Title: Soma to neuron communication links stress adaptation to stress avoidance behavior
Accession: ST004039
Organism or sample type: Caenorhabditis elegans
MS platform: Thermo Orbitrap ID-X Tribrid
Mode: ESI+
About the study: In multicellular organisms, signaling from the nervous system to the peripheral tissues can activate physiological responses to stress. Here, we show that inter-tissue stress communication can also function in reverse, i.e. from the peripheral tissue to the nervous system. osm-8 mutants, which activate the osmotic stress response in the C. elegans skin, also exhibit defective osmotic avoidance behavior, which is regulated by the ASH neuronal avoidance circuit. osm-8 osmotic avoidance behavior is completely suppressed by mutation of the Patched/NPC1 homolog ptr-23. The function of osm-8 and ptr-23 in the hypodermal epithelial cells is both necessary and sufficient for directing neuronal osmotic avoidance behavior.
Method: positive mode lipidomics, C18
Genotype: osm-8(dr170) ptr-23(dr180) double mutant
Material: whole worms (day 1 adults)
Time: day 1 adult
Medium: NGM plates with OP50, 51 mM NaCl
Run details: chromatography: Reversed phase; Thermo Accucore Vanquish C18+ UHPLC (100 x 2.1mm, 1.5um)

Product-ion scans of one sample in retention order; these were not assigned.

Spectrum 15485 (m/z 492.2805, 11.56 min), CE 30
Peak m/z: 72.3706 159.6035 205.6989 235.3683
height: 1000 796 938 799

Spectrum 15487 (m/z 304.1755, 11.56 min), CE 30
Peak m/z: 76.4755 80.5716 115.6144 154.4221 166.0052 186.2740
height: 826 824 851 1000 661 764

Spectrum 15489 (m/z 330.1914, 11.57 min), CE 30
Peak m/z: 101.4246 118.5094
height: 958 1000

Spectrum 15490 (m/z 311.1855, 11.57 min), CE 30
Peak m/z: 53.4700 55.2774 61.5359 68.7191 73.6167 109.1008
height: 958 814 811 931 875 1000

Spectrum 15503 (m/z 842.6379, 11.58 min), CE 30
Peak m/z: 133.0094 184.0730 499.4649 784.5957
height: 76 1000 75 97

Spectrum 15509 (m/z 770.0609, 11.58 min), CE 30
Peak m/z: 86.0963 125.0000 146.9816 184.0732 185.0770 490.3250 564.5094 575.5055 586.4941 597.4856 598.4878 710.4830 721.4825
height: 97 22 279 1000 41 62 21 50 65 77 21 24 46

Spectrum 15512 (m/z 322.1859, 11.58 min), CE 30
Peak m/z: 70.9528 87.7903 103.3743 110.6887 132.7456 143.4076 219.8684
height: 877 969 934 1000 913 891 896

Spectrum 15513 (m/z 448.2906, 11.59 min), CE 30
Peak m/z: 57.4231 59.3947 73.3516 88.1119 234.9001
height: 646 654 597 1000 667

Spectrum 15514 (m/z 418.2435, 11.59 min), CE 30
Peak m/z: 53.4737 63.2120 64.4679 71.9066 73.4790 97.9742 98.9123 141.5473
height: 982 854 992 944 1000 1000 998 928

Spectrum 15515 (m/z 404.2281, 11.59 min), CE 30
Peak m/z: 68.0363 68.8987 69.4197 70.3462 76.3483 81.6913 97.5378 111.2996
height: 983 1000 933 904 952 920 982 871

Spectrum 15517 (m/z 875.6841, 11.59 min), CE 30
Peak m/z: 115.8609 184.0731 274.7392 300.0161 301.0154 490.3319 491.3358 758.5710
height: 40 1000 41 78 93 212 43 80

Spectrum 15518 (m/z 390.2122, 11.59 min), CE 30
Peak m/z: 137.1423 149.0237 167.0331 232.2002
height: 158 1000 151 147

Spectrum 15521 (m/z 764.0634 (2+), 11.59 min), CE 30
Peak m/z: 166.2756 184.0733 185.0761 186.0788 430.8621 836.8092 1271.4985
height: 90 1000 236 302 95 94 109

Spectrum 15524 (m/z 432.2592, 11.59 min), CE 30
Peak m/z: 58.9795 88.1119 137.0453 244.8755 377.2499
height: 567 1000 603 618 683

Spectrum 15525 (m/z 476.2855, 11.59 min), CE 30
Peak m/z: 66.2964 79.8477 245.0918 463.4072
height: 1000 904 935 907

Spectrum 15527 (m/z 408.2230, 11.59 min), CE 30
Peak m/z: 91.4066 108.2870 200.5469 205.6046 237.1127 240.3841 317.8172 323.4174
height: 910 765 853 754 792 852 783 1000

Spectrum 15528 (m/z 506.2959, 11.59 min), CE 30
Peak m/z: 101.9163 109.1086 289.3179 385.3196
height: 873 1000 913 929

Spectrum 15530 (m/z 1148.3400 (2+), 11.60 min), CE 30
Peak m/z: 184.0731 185.0784 230.7051 299.9819 490.3271 491.3343 575.5043 597.4871 721.4768 722.4855 758.5696 759.5770 780.5494 781.5532 1059.7469 1103.3214 1267.9307 2270.2085
height: 1000 49 38 40 181 48 101 135 127 45 130 62 300 109 47 37 43 47

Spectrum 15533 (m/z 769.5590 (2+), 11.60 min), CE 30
Peak m/z: 184.0731 185.0785 490.3277 491.3342 564.5104 575.5032 585.4935 586.4894 597.4840 598.4933 710.4814 721.4756 722.4897 758.5693 769.5621 780.5515 781.5496 973.7072
height: 1000 24 115 34 46 75 32 99 109 48 74 91 27 63 59 162 58 23

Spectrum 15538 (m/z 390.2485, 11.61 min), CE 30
Peak m/z: 53.7034 88.1119 89.7526 137.5397 148.7507 149.0229 232.9332
height: 112 137 116 133 136 1000 131

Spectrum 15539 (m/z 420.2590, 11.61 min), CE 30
Peak m/z: 100.7700 378.6857
height: 973 1000

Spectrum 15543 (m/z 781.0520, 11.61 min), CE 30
Peak m/z: 86.0963 95.0854 121.1009 135.1161 146.9816 184.0736 453.2362 575.5034 576.5067 597.4848 598.4886 721.4771 722.4810
height: 211 30 23 27 1000 25 48 257 105 468 184 281 115

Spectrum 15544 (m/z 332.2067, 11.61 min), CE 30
Peak m/z: 93.9803 97.9736 164.8987 292.0851
height: 922 853 928 1000

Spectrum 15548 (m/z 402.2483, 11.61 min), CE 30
Peak m/z: 56.5798 88.1118 135.2019 147.4857 184.8817
height: 757 1000 869 795 774

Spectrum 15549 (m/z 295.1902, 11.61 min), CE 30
Peak m/z: 51.0746 62.0658 83.1141 91.0452 114.9344
height: 1000 955 995 895 987

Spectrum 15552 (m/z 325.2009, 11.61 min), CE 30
Peak m/z: 123.0798 282.0605 302.6933 320.2283
height: 1000 749 829 835

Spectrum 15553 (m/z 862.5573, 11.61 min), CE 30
Peak m/z: 136.0276 146.9817 184.0739 487.4866 490.3687 537.0805 575.5013 597.4886 721.4766 780.5521 827.7331 842.8400
height: 167 1000 807 187 202 181 498 774 581 878 184 223

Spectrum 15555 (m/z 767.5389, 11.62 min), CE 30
Peak m/z: 146.9818 184.0736 339.2896 424.6997 563.5121 585.4805 626.5222 709.4783
height: 822 293 322 229 277 530 1000 344

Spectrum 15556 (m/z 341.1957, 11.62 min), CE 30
Peak m/z: 97.3315 110.3107 166.4126 280.7278 311.2339
height: 702 771 1000 894 756

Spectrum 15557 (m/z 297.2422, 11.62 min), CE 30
Peak m/z: 50.0855 60.9087 62.1470 71.7780 90.0664
height: 873 919 890 1000 844

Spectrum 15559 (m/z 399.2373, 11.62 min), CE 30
Peak m/z: 53.1964 57.3757 73.2228 133.1513 307.1929 325.2037
height: 666 671 670 665 1000 833

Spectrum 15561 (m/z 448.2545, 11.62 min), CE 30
Peak m/z: 67.9196 88.1120 175.9971 268.7299 281.1644 359.1409 362.8555
height: 333 1000 389 358 345 322 342

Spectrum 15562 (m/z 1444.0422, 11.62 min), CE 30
Peak m/z: 172.9728 212.9326 558.5757 575.5020 992.4591 1094.8896
height: 684 649 640 1000 714 736

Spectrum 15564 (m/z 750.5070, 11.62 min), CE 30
Peak m/z: 97.1012 120.9663 159.9188 164.0088 184.0734 185.0766 186.0788 230.7614 360.3203 521.3105 609.4929 707.4677
height: 195 212 118 415 1000 281 391 128 123 131 479 144

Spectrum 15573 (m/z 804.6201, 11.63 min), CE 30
Peak m/z: 184.0732 405.3432 441.4102 746.5728
height: 1000 51 46 65

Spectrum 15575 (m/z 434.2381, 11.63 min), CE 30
Peak m/z: 65.0281 75.9144 123.9799 150.0274 343.0739
height: 830 846 882 1000 950

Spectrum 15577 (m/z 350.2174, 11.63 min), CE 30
Peak m/z: 168.9188 215.8924 258.8638 307.1671
height: 830 885 879 1000

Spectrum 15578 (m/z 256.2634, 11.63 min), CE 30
Peak m/z: 52.5146 60.3349 70.3523 75.7881 140.9951 149.6067 256.2637
height: 179 190 205 198 183 169 1000

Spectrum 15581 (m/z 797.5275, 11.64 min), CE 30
Peak m/z: 86.0962 124.9996 184.0732 185.0765
height: 38 21 1000 107

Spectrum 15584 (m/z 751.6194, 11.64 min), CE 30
Peak m/z: 123.1169 153.9084 164.0088 172.0563 184.0744 184.1697 202.1077 302.1964 318.8683 327.8352 368.3528 368.8184 369.3567 611.4992 651.5300 656.1030 681.5105 751.6208
height: 72 51 61 48 59 319 136 194 48 53 1000 51 75 103 185 54 54 959

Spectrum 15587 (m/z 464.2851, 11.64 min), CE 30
Peak m/z: 77.1114 78.9068 125.0538 275.4946
height: 889 848 922 1000

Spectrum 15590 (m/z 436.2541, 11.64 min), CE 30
Peak m/z: 57.9265 72.7553 97.3418 99.9998 101.6733 149.0237
height: 364 369 323 358 315 1000

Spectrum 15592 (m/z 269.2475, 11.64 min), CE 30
Peak m/z: 52.0102 53.9358 59.8980 59.9547 65.0717 65.9965 67.9398 72.8898 88.1129 103.9818 126.1456 141.0885 141.9220 179.0225 187.8539 224.0620 238.8441 241.1149
height: 745 765 738 816 803 850 885 831 745 1000 821 878 762 743 915 777 763 767

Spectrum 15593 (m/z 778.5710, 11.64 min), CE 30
Peak m/z: 86.0964 93.9897 184.0732 353.3073 418.0319 490.3311 572.1201 637.5274
height: 63 34 1000 54 37 81 42 88

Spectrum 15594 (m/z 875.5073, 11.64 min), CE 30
Peak m/z: 184.0729 293.7859 300.0128 301.0136 490.3315 758.5653 815.4763
height: 1000 52 97 117 172 128 53

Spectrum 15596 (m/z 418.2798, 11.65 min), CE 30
Peak m/z: 73.9980 88.1123 94.9956 152.0660 164.0383
height: 893 1000 816 878 812

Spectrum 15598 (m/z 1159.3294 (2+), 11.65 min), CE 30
Peak m/z: 184.0735 214.9277 376.4423 597.4820 598.4900 721.4763 722.4920 780.5484 781.5580 1464.3511 1467.1160 2264.7402
height: 438 203 204 466 422 848 241 1000 689 195 203 255

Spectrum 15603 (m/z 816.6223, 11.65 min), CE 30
Peak m/z: 184.0732 758.5671
height: 1000 81

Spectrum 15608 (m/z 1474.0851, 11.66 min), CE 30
Peak m/z: 184.0730 545.6693 675.9695 758.5674 792.5464 884.2437
height: 1000 55 56 118 66 51

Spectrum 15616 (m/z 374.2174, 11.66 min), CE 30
Peak m/z: 88.1120 89.4777 122.7869 157.5025 198.4324 326.5194 363.9064
height: 1000 530 542 556 520 513 543

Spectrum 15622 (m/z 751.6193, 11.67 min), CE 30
Peak m/z: 123.1174 184.0737 184.1697 185.1736 202.1072 297.6870 302.1958 311.2952 324.2189 327.2888 368.3521 369.3551 394.9476 611.5042 651.5295 652.5361 751.6251
height: 120 227 381 149 78 85 242 86 100 170 1000 803 81 246 86 229 252

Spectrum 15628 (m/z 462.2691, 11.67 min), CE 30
Peak m/z: 84.7249 88.1120 149.0264 200.2609 318.1147
height: 1000 928 697 827 817

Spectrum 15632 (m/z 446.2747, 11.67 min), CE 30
Peak m/z: 88.1117 215.2642 240.8772 276.0630
height: 1000 428 427 470

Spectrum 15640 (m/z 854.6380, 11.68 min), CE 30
Peak m/z: 168.6015 184.0731 215.3964 314.7637 796.5821
height: 36 1000 37 28 52

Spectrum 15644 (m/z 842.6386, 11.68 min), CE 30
Peak m/z: 93.3498 107.7165 184.0733 784.5770
height: 49 50 1000 60

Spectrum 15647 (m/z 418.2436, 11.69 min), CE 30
Peak m/z: 88.6564 93.3271 105.2601 194.4609 226.2820 285.5213
height: 1000 820 987 809 914 892

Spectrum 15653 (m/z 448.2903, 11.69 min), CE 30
Peak m/z: 57.2017 88.1122 146.1732 214.7004 334.1877
height: 425 1000 427 372 393

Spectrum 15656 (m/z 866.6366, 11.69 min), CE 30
Peak m/z: 96.1302 184.0733 514.5322
height: 89 1000 100

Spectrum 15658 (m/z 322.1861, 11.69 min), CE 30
Peak m/z: 59.6828 83.0726 169.7885 191.9813
height: 943 1000 969 947

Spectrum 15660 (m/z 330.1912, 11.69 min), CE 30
Peak m/z: 88.1124 106.8828 262.1815
height: 1000 762 834

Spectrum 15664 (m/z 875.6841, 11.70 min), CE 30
Peak m/z: 184.0728 301.0131 490.3249 539.4045 639.4153
height: 1000 134 169 103 106

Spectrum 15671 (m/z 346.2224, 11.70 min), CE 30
Peak m/z: 88.1119 333.5594
height: 1000 898

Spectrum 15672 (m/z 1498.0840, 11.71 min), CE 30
Peak m/z: 184.0732 233.9397 253.2840 314.6830 543.8036 569.1369 758.5748 919.2054
height: 1000 53 52 53 49 73 192 62

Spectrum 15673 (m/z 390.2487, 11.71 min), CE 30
Peak m/z: 53.9985 71.0857 99.1110 149.0231 167.0334 236.8101
height: 95 121 102 1000 163 105

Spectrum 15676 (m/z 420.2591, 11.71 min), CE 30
Peak m/z: 78.0514 90.2287 95.1401 112.7746 126.1662 173.5864 369.2843
height: 945 875 907 1000 883 952 848

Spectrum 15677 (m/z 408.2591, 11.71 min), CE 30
Peak m/z: 51.0499 194.6979 359.5829
height: 799 1000 925

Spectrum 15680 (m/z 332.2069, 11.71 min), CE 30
Peak m/z: 52.4234 54.2677 79.6157 103.7794 114.1755 190.5938
height: 948 900 1000 990 999 907

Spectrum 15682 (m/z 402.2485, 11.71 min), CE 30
Peak m/z: 77.0425 88.1119 100.0335 102.1271 255.0110
height: 522 1000 526 534 541

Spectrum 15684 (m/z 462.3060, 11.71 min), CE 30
Peak m/z: 68.0725 88.1117 97.0645 123.0802 133.8970 203.9515 364.9050
height: 524 1000 710 675 591 548 594

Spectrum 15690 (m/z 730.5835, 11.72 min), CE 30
Peak m/z: 110.1025 184.0740 250.2539 308.8227 589.5128
height: 212 362 1000 218 562

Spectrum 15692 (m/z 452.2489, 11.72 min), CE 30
Peak m/z: 67.2667 78.2031 89.0591 133.0856 239.1499 268.5838
height: 607 653 749 1000 882 660

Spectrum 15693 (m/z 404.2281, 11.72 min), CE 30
Peak m/z: 88.1120 142.1842 291.7784 350.3266
height: 1000 451 452 458

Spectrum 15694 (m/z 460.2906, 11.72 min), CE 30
Peak m/z: 72.0676 102.1273 159.0659 199.1285 383.3169 429.2419
height: 443 584 1000 445 834 406

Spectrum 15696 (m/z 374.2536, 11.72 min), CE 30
Peak m/z: 60.9274 63.7232 66.2637 79.2073 84.2676 88.1124 183.4360
height: 545 578 605 562 549 1000 563
